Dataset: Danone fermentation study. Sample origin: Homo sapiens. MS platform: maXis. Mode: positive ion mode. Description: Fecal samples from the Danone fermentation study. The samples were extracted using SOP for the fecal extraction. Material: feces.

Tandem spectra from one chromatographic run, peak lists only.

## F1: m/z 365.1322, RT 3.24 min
80.0538: 0.034
99.1185: 0.032
105.0329: 0.032
123.0395: 0.036
124.0808: 0.041
153.0652: 0.033
169.0302: 0.032
186.0822: 0.033
189.1009: 0.040
192.0923: 0.033
193.1246: 0.058
225.0724: 0.031
240.1220: 0.038
251.1233: 0.037
285.1914: 0.032
309.1656: 0.055
363.1849: 0.042
365.1339: 1.000

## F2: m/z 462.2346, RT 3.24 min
109.0351: 0.059
133.0897: 0.096
156.0771: 0.078
187.1129: 0.144
188.1064: 0.175
200.1402: 0.068
233.0822: 0.124
236.1205: 0.056
251.1600: 0.131
252.1672: 0.094
341.2122: 1.000
342.2153: 0.254
343.2172: 0.115
365.0542: 0.066
386.1618: 0.056
389.1053: 0.066
445.2632: 0.071
462.2401: 0.099

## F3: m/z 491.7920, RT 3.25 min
89.0595: 0.987
133.0869: 1.000
134.0903: 0.176
144.0782: 0.314
166.0931: 0.294
177.1134: 0.651
188.1079: 0.397
210.1168: 0.221
221.1387: 0.241
233.0739: 0.163
254.1461: 0.166
265.1695: 0.156
336.1262: 0.307
472.2919: 0.171
472.7974: 0.415
480.8195: 0.193
483.2801: 0.450
483.7816: 0.721

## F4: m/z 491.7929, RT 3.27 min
89.0597: 0.478
133.0878: 0.672
166.0904: 0.714
170.0879: 0.300
177.1125: 0.500
188.1024: 1.000
194.0947: 0.286
211.0716: 0.314
221.1397: 0.864
232.1292: 0.586
233.0746: 0.636
294.1537: 0.307
337.1122: 0.450
445.0366: 0.293
472.7837: 0.314
480.7953: 0.471
483.7879: 0.300
484.2916: 0.414

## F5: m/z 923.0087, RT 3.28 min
245.9370: 0.071
247.9323: 0.227
299.9282: 0.067
319.9338: 0.078
321.9285: 0.180
431.9462: 0.058
433.9420: 0.095
451.9480: 0.057
453.9476: 0.109
543.9625: 0.057
545.9565: 0.071
565.9642: 0.227
657.9730: 0.065
677.9757: 0.448
678.9752: 0.113
789.9901: 0.603
790.9942: 0.083
923.0136: 1.000

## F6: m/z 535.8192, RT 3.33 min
89.0591: 0.706
133.0860: 0.928
166.0873: 0.260
177.1126: 0.682
188.1059: 0.459
210.1152: 0.226
221.1366: 0.312
239.1465: 0.202
276.1559: 0.233
337.1029: 0.247
516.2708: 0.219
516.3123: 0.264
524.8275: 0.329
525.3341: 0.240
527.3036: 0.805
527.8132: 0.223
533.3460: 0.387
535.8238: 1.000

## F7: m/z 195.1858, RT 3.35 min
87.8630: 0.096
89.0611: 0.066
104.0301: 0.079
136.9291: 0.057
139.0527: 0.066
151.1201: 0.057
152.1279: 0.137
171.0468: 0.087
172.0341: 0.082
175.0069: 0.087
175.9673: 0.066
178.1896: 0.057
182.1013: 0.057
183.0417: 0.071
188.0262: 0.068
191.0464: 0.068
195.1890: 1.000

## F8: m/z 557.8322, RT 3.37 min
87.0452: 0.206
89.0590: 0.538
117.0924: 0.200
133.0874: 1.000
144.0795: 0.312
155.1052: 0.147
166.0907: 0.397
177.1115: 0.495
188.1007: 0.243
210.1132: 0.150
221.1385: 0.143
546.8357: 0.141
549.3221: 0.525
549.8223: 0.469
550.8246: 0.191
555.8540: 0.223
556.2916: 0.145
557.8326: 0.714

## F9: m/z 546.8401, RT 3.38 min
80.0545: 0.111
89.0613: 0.127
133.0822: 0.271
135.0901: 0.093
156.1200: 0.069
177.1097: 0.170
188.1069: 0.144
199.1243: 0.095
219.1625: 0.069
221.1335: 0.156
233.0791: 0.196
254.1411: 0.098
337.1040: 1.000
338.1122: 0.271
408.0741: 0.074
428.1892: 0.075
540.3412: 0.071
545.2842: 0.075

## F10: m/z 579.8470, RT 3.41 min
89.0587: 0.325
133.0843: 0.585
166.0886: 0.359
177.1123: 0.949
221.1363: 0.282
232.1329: 0.218
241.1372: 0.235
303.0815: 0.209
337.1016: 0.363
569.3535: 0.209
571.3337: 0.769
571.7849: 0.273
571.8317: 0.620
572.3348: 0.261
577.2706: 0.239
577.3639: 0.239
577.8624: 0.222
579.8403: 1.000

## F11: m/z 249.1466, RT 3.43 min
106.0301: 0.106
122.0957: 0.103
131.0502: 0.090
135.1149: 0.070
149.0631: 0.086
152.9836: 0.090
160.0406: 0.086
162.0590: 0.086
165.1293: 0.110
195.1389: 0.186
209.1506: 0.073
213.0087: 0.083
221.1057: 0.086
223.2183: 0.096
228.8219: 0.100
233.0463: 0.083
243.1984: 0.076
249.1476: 1.000

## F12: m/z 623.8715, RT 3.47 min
89.0570: 0.207
133.0637: 0.140
133.0866: 0.851
144.0740: 0.204
177.1138: 0.292
221.1363: 0.245
271.1106: 0.140
336.1180: 0.155
337.1007: 0.192
540.0137: 0.175
612.8810: 0.303
613.3929: 0.204
615.3573: 0.236
615.8632: 0.286
621.3936: 0.227
621.8951: 0.245
622.0346: 1.000
622.2645: 0.152

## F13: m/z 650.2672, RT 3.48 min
161.1317: 0.057
255.2126: 0.046
336.1257: 0.140
337.1052: 1.000
338.1091: 0.222
353.1762: 0.046
412.3209: 0.067
510.2853: 0.078
570.3120: 0.176
571.3096: 0.050
590.2424: 0.050
648.3575: 0.043
650.2701: 0.109

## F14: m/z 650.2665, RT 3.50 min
321.0994: 0.054
336.1223: 0.134
337.1041: 1.000
338.1088: 0.184
412.3217: 0.044
510.2891: 0.045
570.3090: 0.111
571.3112: 0.041
648.3629: 0.130

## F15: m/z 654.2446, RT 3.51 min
304.0976: 0.043
306.0769: 0.054
320.0941: 0.071
321.0999: 0.162
336.1238: 0.669
337.1057: 1.000
338.1073: 0.270
654.2437: 0.173

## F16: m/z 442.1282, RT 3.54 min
130.0717: 0.039
159.0806: 0.032
177.0539: 0.033
185.0984: 0.034
203.2411: 0.039
215.0216: 0.049
233.0753: 0.086
278.0786: 0.107
306.0625: 0.041
334.0753: 0.078
335.0706: 0.033
398.1058: 0.042
399.1075: 0.067
427.1099: 0.269
428.1088: 0.088
440.2334: 0.045
440.2966: 0.041
442.1281: 1.000

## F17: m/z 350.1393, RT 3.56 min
165.1094: 0.049
172.9422: 0.067
190.9484: 0.044
203.0212: 0.047
232.0692: 0.044
274.1904: 0.046
292.0954: 0.157
304.1432: 0.042
306.1081: 0.224
306.2039: 0.038
307.1119: 0.067
310.1562: 0.046
314.0209: 0.042
320.0969: 0.149
322.8830: 0.042
334.1096: 0.356
335.1115: 0.233
350.1409: 1.000

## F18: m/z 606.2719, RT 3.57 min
120.9560: 0.068
147.1158: 0.093
161.1329: 0.064
179.0659: 0.058
196.0986: 0.107
218.0787: 0.087
255.2128: 0.153
336.1244: 0.053
337.1093: 0.135
375.1616: 0.081
408.2954: 0.062
412.3226: 0.057
419.2593: 0.109
448.2832: 0.121
546.2535: 0.438
547.2469: 0.121
548.2693: 0.071
606.2705: 1.000

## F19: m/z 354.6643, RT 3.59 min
113.9647: 0.209
121.0639: 0.222
131.9746: 0.319
136.9213: 0.260
154.9305: 0.393
161.1373: 0.171
172.9443: 0.620
190.9517: 0.679
195.9595: 0.242
208.9656: 0.406
213.9710: 1.000
231.9772: 0.579
255.2069: 0.505
343.1545: 0.589
343.6574: 0.329
344.1622: 0.184
352.1617: 0.748
352.6604: 0.324

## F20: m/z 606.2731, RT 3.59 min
161.1348: 0.100
218.0791: 0.101
291.1541: 0.152
315.1291: 0.075
337.1060: 0.168
338.1111: 0.080
394.3068: 0.091
428.9771: 0.072
431.2826: 0.077
448.2792: 0.231
490.3055: 0.073
501.2097: 0.093
546.2550: 0.297
547.7414: 0.070
548.2292: 0.266
570.3121: 0.084
604.2648: 0.103
606.2689: 1.000

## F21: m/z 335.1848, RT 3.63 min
149.0596: 0.388
150.0607: 0.606
259.0944: 0.101
263.0561: 0.174
278.0796: 0.656
279.0885: 0.178
292.0980: 0.782
293.1081: 0.264
304.0948: 0.157
305.1066: 0.178
306.0771: 0.421
318.0691: 0.277
320.0891: 0.746
321.0990: 1.000
322.1071: 0.168
333.1593: 0.176
333.2016: 0.164
335.1843: 0.786

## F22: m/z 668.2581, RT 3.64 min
292.1001: 0.078
293.1017: 0.043
306.0764: 0.145
320.1017: 0.056
321.0983: 0.154
322.1028: 0.049
336.1233: 1.000
337.1246: 0.159
668.2639: 0.293

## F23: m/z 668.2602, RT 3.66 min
292.0912: 0.041
306.0745: 0.053
320.0933: 0.125
321.0985: 0.134
322.1082: 0.046
336.1221: 1.000
337.1261: 0.259
668.2545: 0.488

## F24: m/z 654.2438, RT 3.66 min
320.0898: 0.054
321.0989: 0.072
336.1239: 0.520
337.1052: 1.000
338.1094: 0.267
339.1126: 0.045
654.2459: 0.106

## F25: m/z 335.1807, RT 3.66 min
105.0332: 0.078
149.0592: 0.294
150.0645: 0.378
263.1051: 0.086
278.0791: 0.217
279.0822: 0.077
289.1883: 0.077
290.1881: 0.064
292.0955: 0.830
293.1052: 0.078
304.0964: 0.227
305.1017: 0.074
306.0765: 0.400
307.0775: 0.065
320.0892: 0.493
321.0993: 0.727
322.1106: 0.097
335.1828: 1.000

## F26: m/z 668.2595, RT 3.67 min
292.0965: 0.072
306.0752: 0.049
320.0911: 0.089
321.0987: 0.135
336.0700: 0.052
336.1231: 1.000
337.1270: 0.186
351.1420: 0.048
668.2609: 0.517

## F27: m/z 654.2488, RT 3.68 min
292.0963: 0.041
321.1016: 0.074
336.1209: 0.339
337.1052: 1.000
338.1089: 0.277
339.1160: 0.042
654.2431: 0.092

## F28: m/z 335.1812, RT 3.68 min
105.0315: 0.086
149.0601: 0.503
150.0637: 0.339
275.0934: 0.079
276.3204: 0.072
278.0858: 0.156
279.0833: 0.141
291.0920: 0.097
292.0949: 0.431
304.1022: 0.143
306.0759: 0.472
318.0736: 0.178
320.0905: 0.653
321.0984: 1.000
322.0981: 0.130
333.1714: 0.154
333.2044: 0.086
335.1856: 0.745

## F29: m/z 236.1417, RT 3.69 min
96.0217: 0.069
105.0319: 0.057
130.8645: 0.069
132.0699: 0.060
136.0523: 0.616
138.0531: 0.097
141.0680: 0.060
142.1217: 0.771
143.1204: 0.100
160.0572: 0.069
164.1425: 0.091
167.1442: 0.079
175.0261: 0.079
184.1029: 0.115
219.1741: 0.066
224.0525: 0.118
233.0590: 0.100
236.1385: 1.000

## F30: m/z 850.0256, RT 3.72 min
169.1067: 0.043
175.9883: 0.058
211.1439: 0.044
245.9397: 0.080
319.9164: 0.051
563.9599: 0.045
675.9808: 0.074
807.9999: 1.000
808.9958: 0.191
846.4777: 0.070

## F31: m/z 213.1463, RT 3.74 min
81.0351: 0.049
100.0835: 0.044
111.0789: 0.042
119.0872: 0.048
134.1000: 0.049
134.9909: 0.046
135.1216: 0.057
136.1179: 0.113
149.0613: 0.061
150.0637: 0.046
151.0586: 0.065
153.0076: 0.042
163.0462: 0.049
176.1471: 0.061
180.0736: 0.046
195.1015: 0.042
201.0947: 0.218
213.1457: 1.000

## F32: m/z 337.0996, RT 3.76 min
135.1150: 0.094
277.0728: 0.098
277.1742: 0.096
278.0801: 0.327
279.0827: 0.101
291.1044: 0.096
292.0979: 0.613
301.2205: 0.138
304.0941: 0.192
305.1051: 0.138
305.3044: 0.098
306.0794: 0.300
315.1425: 0.098
320.0932: 0.530
321.0973: 1.000
322.0944: 0.162
335.1823: 0.278
335.2201: 0.362

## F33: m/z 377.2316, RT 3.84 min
105.0347: 0.053
124.0791: 0.077
127.1119: 0.050
149.0622: 0.134
173.0551: 0.050
215.0225: 0.042
217.1436: 0.057
219.0348: 0.041
238.1139: 0.053
243.1012: 0.047
261.1832: 0.111
267.0585: 0.047
277.0357: 0.051
325.0558: 0.044
337.7178: 0.048
359.2450: 0.108
375.2251: 0.071
377.2321: 1.000

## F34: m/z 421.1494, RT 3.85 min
132.0867: 0.051
151.0791: 0.042
161.1318: 0.048
177.0946: 0.041
180.9911: 0.059
208.8811: 0.041
229.1427: 0.068
235.1521: 0.042
298.1711: 0.047
303.1623: 0.045
307.1548: 0.065
365.1364: 0.045
372.2157: 0.061
375.2115: 0.041
419.0031: 0.061
419.1638: 0.044
419.2334: 0.078
421.1476: 1.000

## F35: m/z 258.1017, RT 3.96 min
105.0333: 0.243
106.0377: 0.065
117.0916: 0.179
118.0954: 0.085
163.0751: 0.302
164.0778: 0.418
179.0007: 0.114
197.0117: 0.246
197.0839: 0.116
198.0161: 0.044
206.0859: 0.147
209.0710: 0.133
215.0232: 0.551
216.0250: 0.059
233.0322: 0.031
239.1264: 0.069
240.1287: 0.122
258.1023: 1.000

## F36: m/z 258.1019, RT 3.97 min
105.0334: 0.328
106.0367: 0.089
117.0916: 0.103
118.0941: 0.051
160.9910: 0.044
163.0755: 0.407
164.0785: 0.377
179.0020: 0.137
191.0596: 0.064
197.0114: 0.346
197.0824: 0.151
206.0868: 0.216
209.0694: 0.104
215.0219: 0.783
233.0345: 0.093
239.1287: 0.054
240.1288: 0.095
258.1026: 1.000

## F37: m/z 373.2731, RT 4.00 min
93.0678: 0.086
117.0681: 0.137
119.0830: 0.098
121.1009: 0.133
125.0947: 0.082
159.1182: 0.129
172.0306: 0.090
185.1301: 0.084
201.1367: 0.082
211.1451: 0.080
227.1422: 0.147
319.2486: 0.092
353.2167: 0.100
353.2571: 0.090
355.2634: 1.000
356.2680: 0.349
371.2515: 0.135
373.2702: 0.676

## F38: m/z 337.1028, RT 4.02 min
105.0320: 0.014
131.0848: 0.010
144.1044: 0.009
165.1297: 0.008
208.2257: 0.008
260.1695: 0.011
262.0925: 0.011
278.0790: 0.012
279.0905: 0.015
292.0992: 0.029
307.0785: 0.017
307.1463: 0.009
318.0786: 0.016
320.0910: 0.029
321.0992: 0.052
321.2637: 0.009
335.2251: 0.018
337.1047: 1.000

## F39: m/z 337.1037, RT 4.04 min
145.0970: 0.005
161.0933: 0.008
209.2409: 0.005
215.0247: 0.006
217.0803: 0.007
291.0941: 0.006
291.2945: 0.006
292.0956: 0.020
306.0738: 0.006
318.0658: 0.006
320.0861: 0.014
321.1021: 0.023
322.1035: 0.007
335.1759: 0.007
335.2258: 0.016
337.1042: 1.000

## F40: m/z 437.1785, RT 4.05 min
131.0875: 0.161
137.0930: 0.076
161.1311: 0.074
171.1140: 0.068
178.0460: 0.072
200.0434: 0.072
210.1204: 0.085
218.8745: 0.081
247.1405: 0.081
377.1617: 0.115
377.2398: 0.068
398.9431: 0.083
403.2309: 0.066
416.2703: 0.072
428.2370: 0.079
435.2355: 0.219
435.2707: 0.503
437.1817: 1.000

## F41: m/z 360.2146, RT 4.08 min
93.0684: 0.101
105.0334: 0.275
119.0847: 0.110
135.1177: 0.056
153.0951: 0.112
155.0732: 0.058
163.0749: 1.000
164.0797: 0.180
169.0505: 0.149
184.0709: 0.054
223.0150: 0.054
299.0837: 0.059
302.1169: 0.061
314.8672: 0.059
322.1837: 0.065
343.1771: 0.061
343.2241: 0.068
360.2193: 0.209

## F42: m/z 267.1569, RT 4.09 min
79.0546: 0.041
109.1020: 0.044
131.0000: 0.038
134.0582: 0.063
137.1252: 0.038
143.1053: 0.034
147.0460: 0.062
191.1357: 0.041
215.0297: 0.049
224.0970: 0.044
234.1102: 0.047
237.8389: 0.052
246.1355: 0.034
248.2007: 0.237
249.1759: 0.038
249.2142: 0.084
253.0688: 0.047
267.1558: 1.000

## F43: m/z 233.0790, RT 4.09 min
81.0704: 0.086
86.0692: 0.065
105.0318: 0.136
105.9715: 0.060
127.0898: 0.060
127.1169: 0.071
136.1167: 0.069
151.1090: 0.060
167.9473: 0.065
172.9475: 0.060
189.0911: 0.062
200.2374: 0.088
201.1343: 0.084
201.8860: 0.062
209.0627: 0.241
225.0614: 0.065
231.0440: 0.073
233.0750: 1.000

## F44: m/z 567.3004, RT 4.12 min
95.0876: 0.092
121.1016: 0.094
197.0913: 0.094
215.1449: 0.089
235.1667: 0.275
317.2151: 0.150
331.1216: 0.157
452.2955: 0.121
487.3006: 0.103
487.3447: 0.631
488.3477: 0.112
489.3481: 0.107
525.3511: 0.110
564.3540: 0.123
564.3860: 0.152
565.2914: 0.105
565.3744: 0.335
567.2983: 1.000

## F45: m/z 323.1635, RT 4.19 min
85.0625: 0.074
105.0719: 0.068
107.0521: 0.068
111.0827: 0.095
119.0858: 0.071
123.1255: 0.121
140.1267: 0.066
149.0117: 0.066
156.1416: 0.068
156.9729: 0.068
167.1786: 0.074
183.0941: 0.140
185.1520: 0.071
257.1501: 0.068
287.1763: 0.074
303.0391: 0.068
321.2077: 0.121
323.1660: 1.000

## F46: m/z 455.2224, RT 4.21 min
107.0519: 0.065
107.0894: 0.052
123.0482: 0.084
133.1086: 0.059
135.1138: 0.061
152.1298: 0.054
161.0997: 0.052
173.1347: 0.074
179.1016: 0.054
188.0822: 0.054
274.0458: 0.054
309.0014: 0.057
319.1269: 0.070
359.1045: 0.056
419.3413: 0.057
435.0841: 0.059
453.2987: 0.079
455.2233: 1.000

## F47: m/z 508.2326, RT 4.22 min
277.1099: 0.071
293.1041: 0.072
307.0809: 0.142
320.0910: 0.104
321.0957: 0.103
322.1039: 0.265
336.1235: 0.734
337.1323: 1.000
338.1363: 0.120
392.1104: 0.063
444.5220: 0.061
490.1831: 0.059
491.1928: 0.066
505.2542: 0.105
505.3380: 0.435
506.2153: 0.345
506.3410: 0.253
508.2321: 0.854

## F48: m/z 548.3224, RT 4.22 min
133.1023: 0.106
184.0734: 0.102
336.1247: 0.278
337.1071: 1.000
338.1078: 0.117
339.1137: 0.131
372.2181: 0.095
420.2490: 0.122
450.2754: 0.111
492.2435: 0.097
526.9921: 0.269
529.2079: 0.097
530.3098: 0.115
534.3426: 0.097
536.9962: 0.149
545.1889: 0.138
546.2888: 0.126
548.3222: 0.291

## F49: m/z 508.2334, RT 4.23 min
233.0826: 0.050
288.1339: 0.051
307.0868: 0.120
320.0907: 0.089
321.1160: 0.064
322.1064: 0.145
336.1241: 0.504
337.1300: 0.434
338.1255: 0.166
352.0823: 0.064
409.0798: 0.053
450.4931: 0.053
488.1945: 0.057
490.1734: 0.053
505.3366: 1.000
506.2198: 0.554
506.3419: 0.416
508.2343: 0.640

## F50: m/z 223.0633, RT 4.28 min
83.0501: 0.267
83.0861: 0.280
107.0866: 0.293
118.9203: 0.240
149.0644: 0.307
150.0591: 0.533
162.1032: 0.293
162.9894: 0.307
163.0283: 0.240
165.1267: 0.413
178.9975: 0.267
179.1001: 0.333
185.0096: 0.293
190.9631: 0.253
192.9841: 0.533
196.1723: 0.267
209.0121: 1.000
223.0646: 0.894

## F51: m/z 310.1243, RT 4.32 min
82.9892: 0.050
85.0654: 0.048
99.0801: 0.092
100.0217: 0.324
116.0165: 0.508
118.0319: 0.335
131.0838: 0.052
166.9567: 1.000
184.9658: 0.295
198.0011: 0.113
223.0200: 0.144
233.0949: 0.045
254.0635: 0.190
273.1809: 0.048
275.2002: 0.139
279.0837: 0.086
293.2066: 0.117
310.1251: 0.084

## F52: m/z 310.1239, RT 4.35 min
84.0454: 0.126
100.0029: 0.117
100.0213: 0.764
116.0161: 0.764
117.0150: 0.148
118.0323: 0.241
119.0865: 0.110
166.9551: 1.000
184.9671: 0.122
195.1161: 0.124
223.0197: 0.297
245.1922: 0.105
254.0637: 0.279
273.1787: 0.152
279.1396: 0.119
291.1920: 0.138
293.2135: 0.173
310.1236: 0.548

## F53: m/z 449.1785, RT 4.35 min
150.0628: 0.031
153.9637: 0.038
165.0598: 0.033
165.0860: 0.041
189.1150: 0.049
293.1979: 0.028
333.0958: 0.160
333.2161: 0.030
334.1002: 0.035
341.1739: 0.036
345.1128: 0.029
406.1382: 0.035
428.1318: 0.030
433.1959: 0.034
434.3138: 0.032
447.2714: 0.089
447.3244: 0.042
449.1814: 1.000

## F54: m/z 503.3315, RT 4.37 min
144.0893: 0.470
145.1042: 0.480
151.1085: 0.520
173.1290: 0.360
201.1649: 0.520
215.1457: 0.390
233.0787: 1.000
236.1959: 0.390
246.8801: 0.370
263.1830: 0.350
313.0985: 0.360
347.6798: 0.410
370.2048: 0.360
428.2040: 0.370
451.1008: 0.400
485.3190: 0.420
501.3228: 0.460
501.3827: 0.460

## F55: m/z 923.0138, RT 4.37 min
245.9378: 0.050
247.9323: 0.169
250.9129: 0.065
319.9346: 0.115
320.9154: 0.041
321.9307: 0.196
433.9453: 0.081
453.9466: 0.081
454.9387: 0.047
543.9642: 0.046
545.9557: 0.044
565.9621: 0.186
566.9525: 0.047
677.9774: 0.311
678.9731: 0.048
789.9897: 0.508
790.9954: 0.088
923.0125: 1.000

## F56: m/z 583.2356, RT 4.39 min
117.0699: 0.056
123.0853: 0.052
143.0833: 0.077
148.0035: 0.077
177.1835: 0.061
197.1273: 0.057
247.1585: 0.059
312.2350: 0.050
403.1823: 0.065
409.9895: 0.064
463.1987: 0.102
464.1943: 0.066
523.2225: 0.244
580.3101: 0.051
580.3559: 0.121
581.3389: 0.053
581.3698: 0.091
583.2414: 1.000

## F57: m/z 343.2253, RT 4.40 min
105.0339: 0.253
113.9342: 0.041
149.0555: 0.043
163.0760: 1.000
163.1189: 0.059
164.0786: 0.061
171.1137: 0.050
265.1804: 0.046
270.1800: 0.058
273.1138: 0.050
295.0474: 0.040

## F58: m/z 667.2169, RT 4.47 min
337.1060: 0.552
338.1060: 0.118
353.0993: 1.000
353.2350: 0.043
354.0984: 0.283
355.1068: 0.056

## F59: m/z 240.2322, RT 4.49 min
105.0343: 0.427
107.0375: 0.066
115.0531: 0.058
115.1133: 0.045
117.0869: 0.062
122.9577: 0.047
127.0744: 0.049
151.1501: 0.062
163.0753: 1.000
165.1652: 0.047
168.1766: 0.051
169.0855: 0.058
172.8474: 0.053
196.1799: 0.056
200.2253: 0.056
233.0725: 0.047
240.2337: 0.523

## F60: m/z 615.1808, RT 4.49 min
124.0845: 0.042
217.1248: 0.058
263.0814: 0.049
337.1021: 0.104
347.1218: 0.043
433.2306: 0.061
482.1324: 0.050
493.2005: 0.066
496.1454: 0.090
497.1530: 0.245
498.1608: 0.078
556.1697: 0.400
557.1777: 0.066
558.1724: 0.046
612.2571: 0.043
612.3062: 0.042
613.2029: 0.059
615.1777: 1.000
